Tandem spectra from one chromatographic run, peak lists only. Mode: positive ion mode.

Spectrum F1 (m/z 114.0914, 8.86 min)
strong (>30%): 114.093
medium (5-30%): 113.060 114.052 114.118

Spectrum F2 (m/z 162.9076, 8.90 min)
strong (>30%): 105.033 110.017

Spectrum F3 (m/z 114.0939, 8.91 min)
strong (>30%): 114.093
medium (5-30%): 111.518

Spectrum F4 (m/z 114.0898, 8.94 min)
strong (>30%): 114.089
medium (5-30%): 86.052

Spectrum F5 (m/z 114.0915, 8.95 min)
strong (>30%): 114.091
medium (5-30%): 113.075 114.044
weak (<5%): 114.318

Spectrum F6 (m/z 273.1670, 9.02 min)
strong (>30%): 273.164
weak (<5%): 163.163 241.909

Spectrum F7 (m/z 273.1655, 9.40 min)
strong (>30%): 273.166
medium (5-30%): 97.065 149.052 189.958 205.054

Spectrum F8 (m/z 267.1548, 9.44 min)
strong (>30%): 80.948 134.972 168.166 200.949

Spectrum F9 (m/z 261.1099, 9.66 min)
strong (>30%): 261.109
medium (5-30%): 217.019 259.132
weak (<5%): 236.982

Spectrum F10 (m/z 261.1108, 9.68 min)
strong (>30%): 261.112
medium (5-30%): 196.862 219.088

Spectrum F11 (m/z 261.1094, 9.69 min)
strong (>30%): 86.019 259.073

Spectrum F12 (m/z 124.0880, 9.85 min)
strong (>30%): 124.089
medium (5-30%): 123.089 123.966
weak (<5%): 123.921 123.945

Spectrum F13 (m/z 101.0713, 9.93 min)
strong (>30%): 101.071
medium (5-30%): 101.046

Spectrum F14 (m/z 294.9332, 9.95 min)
strong (>30%): 226.944
medium (5-30%): 90.978 158.958 226.828 226.892 227.265 289.864 293.284
weak (<5%): 227.926

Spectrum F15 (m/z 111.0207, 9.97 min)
strong (>30%): 87.005 97.010 99.021 100.015 109.022 111.020
medium (5-30%): 81.935 97.958 99.946 100.034 100.956

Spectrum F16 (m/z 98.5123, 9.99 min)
strong (>30%): 74.927 78.001 88.000 90.950

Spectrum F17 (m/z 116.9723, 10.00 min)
strong (>30%): 116.972
medium (5-30%): 75.944 83.922 113.962

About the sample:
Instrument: maXis
Run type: blank
Method: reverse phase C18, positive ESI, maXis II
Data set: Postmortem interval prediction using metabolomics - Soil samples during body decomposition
